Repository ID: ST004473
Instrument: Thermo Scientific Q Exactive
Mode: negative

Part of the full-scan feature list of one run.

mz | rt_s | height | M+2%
297.153 | 151 | 9.8e5 | -
499.327 | 151 | 9.4e5 | -
401.146 | 151 | 7.2e5 | -
199.134 | 151 | 6.8e5 | -
527.359 | 151 | 6.7e5 | -
269.067 | 151 | 6.7e5 | -
443.302 | 151 | 6.6e5 | -
315.218 | 151 | 6.3e5 | -
453.286 | 151 | 6.0e5 | -
421.225 | 151 | 5.6e5 | -
527.323 | 151 | 5.3e5 | -
501.417 | 151 | 4.9e5 | -
418.599 | 151 | 1.4e6 | -
531.277 | 151 | 1.3e6 | -
397.260 | 151 | 1.2e6 | -
339.200 | 151 | 1.1e6 | -
425.327 | 151 | 1.1e6 | -
367.212 | 151 | 1.0e6 | -
414.295 | 151 | 8.1e5 | -
358.305 | 151 | 8.0e5 | -
510.254 | 151 | 7.9e5 | -
453.249 | 151 | 7.5e5 | -
483.333 | 151 | 6.9e5 | -
323.187 | 151 | 6.8e5 | -
267.160 | 151 | 6.6e5 | -
314.206 | 151 | 5.9e5 | -
416.667 | 151 | 4.5e5 | -
411.240 | 152 | 1.3e6 | -
771.516 | 152 | 1.3e6 | -
427.307 | 152 | 1.2e6 | -
455.266 | 152 | 1.2e6 | -
357.119 | 152 | 1.2e6 | -
387.275 | 152 | 9.7e5 | -
411.312 | 152 | 9.5e5 | -
747.518 | 152 | 9.5e5 | -
557.443 | 152 | 9.3e5 | -
585.510 | 152 | 8.7e5 | -
511.254 | 152 | 8.0e5 | -
295.155 | 152 | 8.0e5 | -
640.404 | 152 | 7.6e5 | -
339.109 | 152 | 7.2e5 | -
159.103 | 152 | 7.1e5 | -
497.349 | 152 | 7.1e5 | -
307.119 | 152 | 7.0e5 | -
527.286 | 152 | 6.9e5 | -
158.127 | 152 | 6.3e5 | -
517.302 | 152 | 5.8e5 | -
425.254 | 152 | 7.8e5 | -
669.164 | 152 | 1.1e6 | -
469.208 | 152 | 1.1e6 | -
161.009 | 152 | 9.2e5 | -
441.176 | 152 | 8.1e5 | -
295.082 | 152 | 6.7e5 | -
497.277 | 152 | 1.4e6 | -
441.286 | 152 | 1.3e6 | -
501.270 | 152 | 1.3e6 | -
262.620 | 152 | 1.2e6 | -
265.148 | 152 | 1.2e6 | -
469.245 | 152 | 1.1e6 | -
136.991 | 152 | 1.1e6 | -
469.317 | 152 | 9.4e5 | -
425.182 | 152 | 8.6e5 | -
724.600 | 152 | 8.5e5 | -
501.307 | 152 | 8.1e5 | -
503.286 | 152 | 7.9e5 | -
431.338 | 152 | 7.8e5 | -
555.318 | 152 | 7.0e5 | -
245.067 | 153 | 1.4e6 | -
355.286 | 153 | 1.2e6 | -
311.186 | 153 | 1.2e6 | -
499.255 | 153 | 1.0e6 | -
477.235 | 153 | 1.0e6 | -
469.280 | 153 | 1.0e6 | -
694.568 | 153 | 1.0e6 | -
337.166 | 153 | 9.9e5 | -
439.197 | 153 | 9.8e5 | -
497.312 | 153 | 9.6e5 | -
485.311 | 153 | 9.5e5 | -
455.302 | 153 | 9.4e5 | -
289.093 | 153 | 9.3e5 | -
425.219 | 153 | 9.2e5 | -
353.125 | 153 | 8.9e5 | -
687.579 | 153 | 8.6e5 | -
519.281 | 153 | 8.6e5 | -
525.343 | 153 | 8.4e5 | -
372.276 | 153 | 8.4e5 | -
485.204 | 153 | 7.9e5 | -
388.697 | 153 | 7.8e5 | -
427.161 | 153 | 7.6e5 | -
369.120 | 153 | 7.4e5 | -
100.737 | 153 | 7.4e5 | -
277.108 | 153 | 7.3e5 | -
427.233 | 153 | 1.4e6 | -
367.177 | 153 | 1.2e6 | -
666.537 | 153 | 1.1e6 | -
461.204 | 153 | 9.4e5 | -
483.224 | 153 | 7.8e5 | -
337.130 | 153 | 7.2e5 | -
411.275 | 153 | 7.2e5 | -
543.281 | 153 | 6.7e5 | -
467.229 | 153 | 6.5e5 | -
369.228 | 153 | 1.4e6 | -
367.140 | 153 | 9.7e5 | -
243.197 | 153 | 8.4e5 | -
445.281 | 153 | 7.4e5 | -
249.027 | 153 | 5.5e5 | -
397.222 | 154 | 1.3e6 | -
571.458 | 154 | 1.1e6 | -
351.218 | 154 | 1.1e6 | -
395.171 | 154 | 9.0e5 | -
351.145 | 154 | 7.5e5 | -
527.250 | 154 | 5.9e5 | -
376.270 | 154 | 1.0e6 | -
191.108 | 154 | 9.1e5 | -
395.208 | 154 | 8.1e5 | -
330.201 | 154 | 7.8e5 | -
75.009 | 154 | 6.2e5 | -
351.182 | 154 | 6.0e5 | -
401.255 | 154 | 1.3e6 | -
415.270 | 154 | 1.2e6 | -
368.247 | 154 | 1.0e6 | -
353.198 | 154 | 9.8e5 | -
227.056 | 154 | 9.7e5 | -
243.051 | 154 | 9.2e5 | -
357.207 | 154 | 9.2e5 | -
323.114 | 154 | 8.9e5 | -
388.702 | 154 | 8.4e5 | -
269.067 | 154 | 7.8e5 | -
515.250 | 155 | 1.0e6 | -
411.166 | 155 | 8.9e5 | -
571.422 | 155 | 6.2e5 | -
471.260 | 155 | 1.3e6 | -
363.265 | 155 | 1.1e6 | -
415.162 | 155 | 1.0e6 | -
309.101 | 155 | 9.9e5 | -
345.119 | 155 | 9.2e5 | -
126.905 | 155 | 8.5e5 | -
487.291 | 155 | 8.0e5 | -
397.151 | 155 | 7.8e5 | -
527.286 | 155 | 6.6e5 | -
343.103 | 155 | 6.3e5 | -
215.129 | 155 | 5.9e5 | -
133.992 | 155 | 5.4e5 | -
387.130 | 155 | 5.1e5 | -
323.151 | 155 | 1.1e6 | -
413.197 | 155 | 1.1e6 | -
403.161 | 155 | 8.6e5 | -
237.077 | 155 | 8.2e5 | -
517.302 | 155 | 7.6e5 | -
383.136 | 155 | 7.6e5 | -
513.234 | 155 | 7.4e5 | -
459.188 | 155 | 7.3e5 | -
547.276 | 155 | 7.3e5 | -
230.112 | 155 | 7.3e5 | -
179.038 | 156 | 1.0e6 | -
517.266 | 156 | 9.2e5 | -
389.882 | 156 | 7.2e5 | -
381.156 | 156 | 6.6e5 | -
388.207 | 156 | 6.1e5 | -
279.124 | 156 | 1.3e6 | -
231.051 | 156 | 7.7e5 | -
227.202 | 156 | 7.3e5 | -
489.235 | 156 | 1.3e6 | -
313.094 | 156 | 1.1e6 | -
263.628 | 156 | 1.0e6 | -
425.183 | 156 | 7.9e5 | -
499.219 | 156 | 7.0e5 | -
272.122 | 156 | 5.3e5 | -
461.238 | 156 | 1.4e6 | -
353.162 | 156 | 1.3e6 | -
485.239 | 156 | 1.1e6 | -
242.148 | 156 | 9.2e5 | -
342.164 | 156 | 7.2e5 | -
447.187 | 156 | 6.9e5 | -
545.297 | 156 | 6.4e5 | -
274.138 | 156 | 5.7e5 | -
559.276 | 156 | 5.6e5 | -
386.192 | 156 | 5.4e5 | -
193.087 | 156 | 4.7e5 | -
333.229 | 157 | 1.4e6 | -
429.177 | 157 | 1.3e6 | -
529.265 | 157 | 1.1e6 | -
455.193 | 157 | 9.1e5 | -
501.235 | 157 | 8.8e5 | -
344.180 | 157 | 7.0e5 | -
529.302 | 157 | 6.3e5 | -
223.098 | 157 | 6.3e5 | -
291.109 | 157 | 5.6e5 | -
441.212 | 157 | 1.2e6 | -
209.082 | 157 | 6.3e5 | -
543.281 | 157 | 5.9e5 | -
417.647 | 157 | 5.6e5 | -
189.040 | 157 | 5.6e5 | -
163.076 | 157 | 1.1e6 | -
328.258 | 157 | 1.0e6 | -
430.217 | 157 | 7.1e5 | -
404.237 | 157 | 5.4e5 | -
429.195 | 158 | 1.2e6 | -
435.224 | 158 | 1.2e6 | -
488.247 | 158 | 1.1e6 | -
363.204 | 158 | 1.0e6 | -
478.226 | 158 | 8.0e5 | -
369.265 | 158 | 5.8e5 | -
265.108 | 158 | 5.7e5 | -
527.250 | 158 | 4.7e5 | -
113.024 | 158 | 7.8e5 | -
383.280 | 158 | 7.1e5 | -
573.401 | 158 | 6.8e5 | -
260.122 | 158 | 5.9e5 | -
445.173 | 158 | 5.1e5 | -
416.238 | 158 | 8.1e5 | -
457.209 | 159 | 1.2e6 | -
528.265 | 159 | 9.8e5 | -
244.127 | 159 | 9.4e5 | -
390.186 | 159 | 8.4e5 | -
288.154 | 159 | 7.7e5 | -
181.087 | 159 | 6.8e5 | -
432.233 | 159 | 6.6e5 | -
474.242 | 159 | 6.0e5 | -
114.936 | 159 | 4.9e5 | -
487.255 | 159 | 1.4e6 | -
383.172 | 159 | 1.4e6 | -
201.113 | 159 | 1.3e6 | -
487.219 | 159 | 1.1e6 | -
309.135 | 159 | 1.0e6 | -
681.379 | 159 | 1.0e6 | -
211.061 | 159 | 6.1e5 | -
545.370 | 159 | 5.5e5 | -
473.275 | 159 | 1.4e6 | -
135.045 | 159 | 1.1e6 | -
477.271 | 159 | 1.0e6 | -
923.506 | 159 | 1.0e6 | -
361.224 | 159 | 9.8e5 | -
73.029 | 159 | 8.6e5 | -
347.135 | 159 | 8.3e5 | -
235.098 | 159 | 8.1e5 | -
449.203 | 159 | 7.0e5 | -
85.029 | 159 | 6.3e5 | -
883.534 | 159 | 6.1e5 | -
531.317 | 159 | 5.5e5 | -
137.097 | 159 | 5.5e5 | -
427.162 | 159 | 5.4e5 | -
284.122 | 159 | 5.3e5 | -
381.157 | 159 | 5.1e5 | -
414.185 | 159 | 4.9e5 | -
87.045 | 159 | 4.5e5 | -
443.193 | 159 | 1.4e6 | -
491.251 | 159 | 1.3e6 | -
199.061 | 159 | 1.3e6 | -
419.194 | 159 | 1.2e6 | -
489.270 | 159 | 1.1e6 | -
503.251 | 159 | 8.9e5 | -
209.118 | 159 | 8.6e5 | -
401.146 | 159 | 7.8e5 | -
461.276 | 159 | 7.7e5 | -
194.906 | 159 | 7.4e5 | -
391.198 | 159 | 6.5e5 | -
405.250 | 159 | 6.2e5 | -
287.223 | 159 | 5.8e5 | -
268.930 | 159 | 5.3e5 | -
344.144 | 159 | 5.2e5 | -
171.139 | 159 | 5.1e5 | -
270.928 | 159 | 4.8e5 | -
531.245 | 159 | 4.4e5 | -
111.045 | 160 | 1.4e6 | -
345.228 | 160 | 1.3e6 | -
461.751 | 160 | 8.8e5 | -
533.297 | 160 | 5.3e5 | -
402.186 | 160 | 5.2e5 | -
373.224 | 160 | 1.1e6 | -
153.056 | 160 | 1.1e6 | -
197.118 | 160 | 9.5e5 | -
158.061 | 160 | 8.1e5 | -
149.061 | 160 | 7.8e5 | -
479.374 | 160 | 7.0e5 | -
258.143 | 160 | 7.0e5 | -
97.030 | 160 | 6.0e5 | -
145.087 | 160 | 1.3e6 | -
151.076 | 160 | 1.2e6 | -
167.071 | 160 | 1.1e6 | -
195.066 | 160 | 9.2e5 | -
141.092 | 160 | 8.3e5 | -
139.040 | 160 | 7.8e5 | -
123.082 | 160 | 6.4e5 | -
217.108 | 160 | 5.8e5 | -
109.030 | 160 | 4.8e5 | -
347.208 | 161 | 1.3e6 | -
377.182 | 161 | 1.3e6 | -
857.519 | 161 | 1.3e6 | -
187.061 | 161 | 1.1e6 | -
137.061 | 161 | 1.1e6 | -
391.162 | 161 | 1.1e6 | -
461.250 | 161 | 1.1e6 | -
183.103 | 161 | 9.0e5 | -
389.147 | 161 | 9.0e5 | -
141.056 | 161 | 8.5e5 | -
333.193 | 161 | 8.3e5 | -
131.071 | 161 | 7.9e5 | -
155.108 | 161 | 7.6e5 | -
359.245 | 161 | 7.4e5 | -
388.171 | 161 | 7.4e5 | -
109.066 | 161 | 7.2e5 | -
157.087 | 161 | 6.7e5 | -
405.287 | 161 | 6.6e5 | -
143.035 | 161 | 6.0e5 | -
275.150 | 161 | 5.4e5 | -
432.197 | 161 | 5.1e5 | -
458.249 | 161 | 4.6e5 | -
183.066 | 161 | 1.3e6 | -
171.066 | 161 | 1.2e6 | -
329.234 | 161 | 9.3e5 | -
433.245 | 161 | 8.0e5 | -
203.093 | 161 | 7.5e5 | -
121.066 | 161 | 5.9e5 | -
390.537 | 161 | 5.1e5 | -
505.266 | 161 | 4.5e5 | -
195.103 | 161 | 1.1e6 | -
115.076 | 161 | 9.7e5 | -
245.140 | 161 | 9.4e5 | -
151.040 | 161 | 6.2e5 | -
286.138 | 161 | 6.1e5 | -
411.204 | 161 | 4.2e5 | -
217.072 | 162 | 1.1e6 | -
261.135 | 162 | 9.7e5 | -
417.251 | 162 | 7.6e5 | -
299.027 | 162 | 6.6e5 | -
247.119 | 162 | 9.2e5 | -
317.197 | 162 | 8.1e5 | -
377.101 | 162 | 6.7e5 | -
449.175 | 162 | 6.7e5 | -
578.346 | 162 | 6.5e5 | -
419.147 | 162 | 6.2e5 | -
291.065 | 162 | 6.1e5 | -
421.165 | 162 | 1.2e6 | -
333.111 | 162 | 1.2e6 | -
261.098 | 162 | 1.0e6 | -
449.195 | 162 | 9.8e5 | -
375.121 | 162 | 7.3e5 | -
337.123 | 162 | 6.2e5 | -
319.177 | 162 | 6.0e5 | -
626.347 | 162 | 5.8e5 | -
379.188 | 162 | 5.6e5 | -
263.106 | 162 | 4.8e5 | -
365.026 | 162 | 4.8e5 | -
277.049 | 162 | 4.1e5 | -
451.211 | 163 | 1.3e6 | -
582.378 | 163 | 1.2e6 | -
305.080 | 163 | 1.2e6 | -
395.184 | 163 | 1.2e6 | -
127.077 | 163 | 1.2e6 | -
467.206 | 163 | 1.2e6 | -
305.117 | 163 | 1.1e6 | -
395.148 | 163 | 1.1e6 | -
377.137 | 163 | 1.0e6 | -
263.069 | 163 | 1.0e6 | -
347.127 | 163 | 9.8e5 | -
325.106 | 163 | 9.1e5 | -
323.163 | 163 | 7.7e5 | -
405.167 | 163 | 7.6e5 | -
395.166 | 163 | 6.9e5 | -
303.101 | 163 | 6.7e5 | -
439.211 | 163 | 6.5e5 | -
421.199 | 163 | 6.3e5 | -
339.103 | 163 | 6.1e5 | -
391.117 | 163 | 5.9e5 | -
469.222 | 163 | 5.8e5 | -
463.175 | 163 | 5.2e5 | -
337.179 | 163 | 5.1e5 | -
291.082 | 163 | 5.0e5 | -
389.136 | 163 | 5.0e5 | -
275.070 | 163 | 4.8e5 | -
433.163 | 163 | 4.7e5 | -
381.205 | 163 | 4.6e5 | -
481.185 | 163 | 4.2e5 | -
409.128 | 163 | 4.1e5 | -
495.201 | 163 | 4.1e5 | -
554.347 | 163 | 1.3e6 | -
379.117 | 163 | 1.2e6 | -
337.216 | 163 | 1.2e6 | -
391.152 | 163 | 1.2e6 | -
363.158 | 163 | 1.1e6 | -
339.122 | 163 | 1.1e6 | -
259.155 | 163 | 1.1e6 | -
351.158 | 163 | 1.1e6 | -
265.085 | 163 | 1.0e6 | -
281.116 | 163 | 1.0e6 | -
321.148 | 163 | 9.5e5 | -
335.091 | 163 | 9.5e5 | -
397.163 | 163 | 9.3e5 | -
319.096 | 163 | 9.3e5 | -
437.195 | 163 | 9.0e5 | -
367.117 | 163 | 8.7e5 | -
355.153 | 163 | 8.5e5 | -
425.159 | 163 | 8.3e5 | -
381.169 | 163 | 8.2e5 | -
435.179 | 163 | 8.2e5 | -
297.111 | 163 | 7.7e5 | -
465.226 | 163 | 7.5e5 | -
377.173 | 163 | 7.5e5 | -
479.206 | 163 | 7.4e5 | -
